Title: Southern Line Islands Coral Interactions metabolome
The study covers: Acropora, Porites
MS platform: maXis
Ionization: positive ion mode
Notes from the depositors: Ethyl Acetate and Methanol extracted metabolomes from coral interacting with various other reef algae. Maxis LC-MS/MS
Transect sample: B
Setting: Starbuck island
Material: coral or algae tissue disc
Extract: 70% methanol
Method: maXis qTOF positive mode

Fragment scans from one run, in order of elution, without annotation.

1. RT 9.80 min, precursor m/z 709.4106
111.0462 18%
115.0819 19%
123.1176 18%
173.1102 18%
195.1857 17%
226.9494 17%
283.8426 25%
352.1971 17%
388.2268 21%
451.9081 19%
466.5354 100%
467.5376 22%
468.5350 17%
468.5605 19%
507.1104 29%
707.4310 44%
707.4624 23%
707.6046 28%

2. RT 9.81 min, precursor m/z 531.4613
123.0411 67%
152.1602 32%
216.1353 30%
247.0902 29%
305.2499 30%
375.3353 30%
443.4017 29%
443.7202 34%
446.3718 35%
471.3765 46%
485.3553 38%
487.4048 28%
517.7206 29%
528.4485 40%
529.2051 30%
529.3265 58%
529.3634 38%
529.4236 100%

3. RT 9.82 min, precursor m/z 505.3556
117.0891 34%
123.0424 40%
134.0892 34%
180.1541 36%
253.8880 34%
256.2625 41%
258.2802 45%
284.2921 40%
382.2382 38%
415.3905 37%
435.2599 34%
441.3128 35%
445.2882 44%
445.3653 37%
466.5343 38%
502.4252 47%
503.4166 64%
503.5356 100%

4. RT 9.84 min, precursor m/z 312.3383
52.0485 37%
87.0377 44%
91.0549 44%
98.1033 40%
107.0802 41%
108.9502 49%
109.1040 100%
121.1050 51%
123.0390 32%
137.0530 44%
172.1084 38%
181.0793 40%
181.1597 52%
189.0939 36%
191.1495 39%
194.1940 51%
246.0773 36%
294.3325 49%

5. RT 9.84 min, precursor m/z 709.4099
139.0726 17%
163.1086 17%
218.0911 16%
314.2024 15%
337.9298 16%
371.1474 17%
375.3156 17%
413.3380 16%
439.1629 22%
466.5363 100%
467.5376 42%
468.5345 25%
671.3748 23%
674.4177 17%
706.4650 16%
706.5859 22%
706.8081 20%
707.4843 16%

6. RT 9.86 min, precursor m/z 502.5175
104.1083 57%
137.0620 51%
149.0284 50%
157.0946 58%
158.9668 100%
179.1024 48%
193.0857 84%
203.1053 48%
211.0992 50%
261.1082 50%
335.1395 50%
387.3123 74%
415.2896 48%
445.3301 82%
482.2585 50%
499.4118 51%
500.3744 60%
500.5220 61%

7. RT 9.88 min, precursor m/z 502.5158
107.0881 76%
138.0961 53%
153.0520 51%
158.9607 51%
173.0544 47%
179.1475 47%
252.8780 100%
263.1283 56%
266.1459 46%
333.1890 49%
335.1737 48%
372.2589 47%
391.0576 46%
445.3527 52%
447.2806 51%
468.2132 49%
475.1597 48%
500.5197 63%

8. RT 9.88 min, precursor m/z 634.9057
137.1364 17%
158.9634 19%
210.0591 17%
226.9494 100%
259.1721 19%
294.9362 24%
362.9254 64%
363.9231 23%
376.3252 19%
430.9137 57%
453.3033 20%
498.9094 20%
599.5014 19%
631.4952 25%
632.4584 26%
633.2939 21%
633.3621 19%
633.3940 18%

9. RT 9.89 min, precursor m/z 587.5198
193.0840 29%
221.1136 28%
235.1327 46%
282.2875 31%
291.1169 28%
375.3451 41%
417.3453 27%
499.4015 27%
530.4487 40%
557.3411 27%
557.8017 36%
561.3799 27%
569.4682 37%
584.4143 28%
585.3870 83%
585.4277 34%
585.4866 100%
585.5540 41%

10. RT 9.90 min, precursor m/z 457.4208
94.9779 71%
119.0848 72%
123.0397 61%
127.1130 68%
134.9865 79%
137.1060 67%
137.1364 69%
191.1432 60%
195.1763 61%
197.0857 60%
273.1957 84%
293.1204 71%
325.1794 71%
335.3065 61%
419.3061 65%
428.2215 75%
455.3210 100%
455.3861 97%

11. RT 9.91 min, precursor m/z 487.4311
123.1143 35%
138.0656 36%
158.9650 54%
174.1295 40%
181.0854 35%
181.1108 38%
218.9258 35%
226.9464 35%
229.1435 46%
246.1981 40%
267.1273 35%
275.1533 89%
385.3008 54%
415.3499 43%
445.2789 35%
454.2824 38%
484.5298 38%
485.3900 100%

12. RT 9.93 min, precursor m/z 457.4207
137.1317 39%
150.0626 37%
184.8990 36%
191.1762 45%
299.1174 37%
303.3005 38%
320.3484 40%
322.1357 45%
360.1924 39%
361.1298 41%
371.3069 37%
371.3337 43%
387.1587 46%
389.2489 45%
414.3607 43%
455.2288 54%
455.2680 100%
455.3036 40%

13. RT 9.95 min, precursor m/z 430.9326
121.0673 28%
158.9649 100%
172.1208 28%
173.1328 32%
218.0932 31%
226.9490 68%
261.1688 29%
273.1430 27%
284.3241 35%
311.2950 44%
332.2666 28%
346.2664 27%
371.2470 39%
375.3217 39%
387.2489 27%
415.2820 47%
429.2922 50%
429.3242 42%

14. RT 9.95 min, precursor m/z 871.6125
148.9407 19%
157.0968 17%
215.1404 16%
226.9509 30%
362.2427 17%
364.1203 16%
385.1914 14%
390.3650 14%
430.9155 22%
466.5349 100%
467.5354 26%
481.5454 14%
510.5563 29%
511.5734 14%
583.8973 14%
593.2758 26%
831.2953 18%
840.0243 14%

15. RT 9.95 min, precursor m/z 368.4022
97.1005 43%
107.0828 34%
107.9673 44%
111.1190 35%
121.0782 35%
121.1023 37%
123.1169 68%
125.1014 38%
130.1559 34%
137.0571 46%
140.1148 34%
156.1378 50%
158.1535 61%
172.1763 100%
173.1669 36%
282.3159 36%
298.3090 36%
311.0831 35%

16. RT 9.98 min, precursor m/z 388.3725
103.0388 75%
123.0818 100%
123.9689 81%
132.1003 79%
157.8664 98%
167.0386 95%
179.0652 72%
182.8941 67%
191.1023 84%
223.1518 68%
235.1238 67%
259.0828 67%
259.1340 67%
263.1674 86%
318.2198 82%
319.1810 74%
329.1509 81%
332.2963 82%

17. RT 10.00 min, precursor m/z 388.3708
115.0792 88%
127.1086 72%
137.1317 67%
179.1635 72%
233.1135 82%
235.1235 67%
248.1430 88%
251.1257 75%
283.1642 95%
288.1867 77%
315.1899 73%
317.2098 67%
318.2077 68%
319.1102 100%
329.2623 65%
332.1579 87%
333.2725 70%
373.0465 87%

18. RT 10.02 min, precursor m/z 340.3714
88.0727 40%
102.0887 100%
111.1167 52%
116.1075 100%
123.0814 46%
125.0322 47%
126.0961 43%
135.1159 49%
136.0522 45%
149.1349 44%
155.1369 42%
161.1322 39%
179.1098 41%
196.1058 39%
214.2099 46%
217.0976 39%
249.1232 46%
255.1595 39%

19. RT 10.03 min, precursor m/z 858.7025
172.1153 15%
226.9490 22%
273.1821 15%
351.1721 22%
380.3817 15%
448.8975 15%
466.5312 51%
467.5311 55%
480.5454 100%
481.5521 19%
482.5590 19%
492.2783 17%
492.5424 14%
494.5565 21%
515.8906 19%
671.4195 18%
855.5948 18%
856.2018 16%

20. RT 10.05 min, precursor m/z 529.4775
90.9769 12%
109.1038 13%
111.0018 12%
151.0374 13%
226.9519 16%
241.1190 11%
279.1533 11%
303.1557 12%
349.2775 11%
418.3784 14%
431.4122 14%
459.4097 13%
461.3486 20%
468.3174 12%
469.2870 11%
471.4051 15%
496.8481 15%
527.4427 100%

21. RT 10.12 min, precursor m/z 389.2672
137.0532 68%
147.0794 68%
163.0732 94%
173.0945 78%
195.1000 71%
202.0946 71%
251.0890 79%
263.1489 79%
277.1479 97%
295.1871 70%
306.1895 87%
306.2905 100%
330.1240 70%
330.2361 89%
331.2089 71%
341.1955 68%
373.2636 70%
387.2231 76%

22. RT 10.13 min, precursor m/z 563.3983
97.1065 21%
153.0576 25%
153.1635 19%
158.9633 71%
223.1674 22%
226.9509 100%
271.1711 21%
282.3122 30%
283.3197 19%
309.2725 19%
448.1460 19%
520.5808 21%
526.3381 22%
527.2883 23%
561.3573 33%
561.3641 40%
561.4280 31%
561.4706 21%

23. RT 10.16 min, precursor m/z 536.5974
117.0866 44%
151.1254 27%
167.0901 33%
184.0453 27%
254.2836 38%
284.2886 35%
299.0606 40%
303.2436 27%
367.1888 29%
473.4396 29%
480.4934 27%
492.3641 26%
492.5505 100%
493.5551 26%
520.5629 26%
520.5967 27%
534.3406 34%
534.5035 29%

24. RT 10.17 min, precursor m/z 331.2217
108.9417 55%
111.0521 100%
119.0807 78%
123.1128 24%
143.0279 88%
150.0922 86%
166.1216 90%
183.0664 86%
184.1074 71%
185.1269 82%
234.2275 61%
240.2714 71%
261.1437 53%
263.0771 61%
277.1450 75%
304.2101 78%
328.1010 41%
329.1835 65%

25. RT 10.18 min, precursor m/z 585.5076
123.0819 34%
158.9671 37%
167.1853 36%
200.9638 33%
226.9530 100%
243.9412 45%
244.9245 46%
309.2471 39%
347.1308 33%
367.2078 34%
527.4138 36%
570.5051 52%
582.8921 38%
583.3031 43%
583.3896 96%
583.4378 37%
583.4479 62%
583.4647 60%

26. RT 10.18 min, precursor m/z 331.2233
109.1063 62%
119.0463 65%
180.0606 59%
194.1222 51%
195.0189 61%
219.1686 56%
239.1059 56%
242.0820 76%
243.0553 59%
252.7698 53%
273.1347 65%
274.9964 50%
298.9952 50%
304.1104 65%
313.1630 100%
329.1484 48%
329.2676 64%
329.3254 53%

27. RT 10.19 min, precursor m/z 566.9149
90.9772 10%
92.9642 9%
109.1026 9%
158.9646 31%
159.9595 8%
181.1198 9%
191.1415 8%
209.0805 8%
226.9508 100%
234.8928 9%
256.2371 12%
283.3131 11%
324.9443 9%
520.5802 14%
549.5898 8%
563.3745 13%
564.3363 12%
565.3719 19%

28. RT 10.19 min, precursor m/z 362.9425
121.0614 20%
158.9632 100%
165.0899 18%
174.1908 24%
193.0781 29%
205.1206 19%
226.9472 40%
249.1784 29%
251.1301 31%
261.1317 18%
267.8938 18%
293.1015 20%
301.1742 22%
303.1636 18%
314.1535 19%
323.1243 17%
361.2336 51%
361.2698 62%

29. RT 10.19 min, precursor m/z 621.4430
108.0754 50%
117.0934 45%
216.9379 43%
226.9530 63%
226.9806 47%
238.1589 41%
282.3145 45%
291.2406 45%
332.2249 38%
340.3540 39%
347.2654 38%
394.2305 42%
434.3538 42%
438.2992 40%
457.3232 39%
619.3265 75%
619.3616 64%
619.4100 100%

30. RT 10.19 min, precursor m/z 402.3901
123.0911 22%
132.0807 56%
150.0905 100%
157.9720 26%
179.0712 22%
184.8947 25%
200.1949 25%
216.1412 26%
247.1591 23%
257.1491 22%
283.2645 24%
291.1862 31%
299.2052 28%
311.3096 24%
316.2313 28%
317.2550 27%
400.3000 22%
400.3598 29%
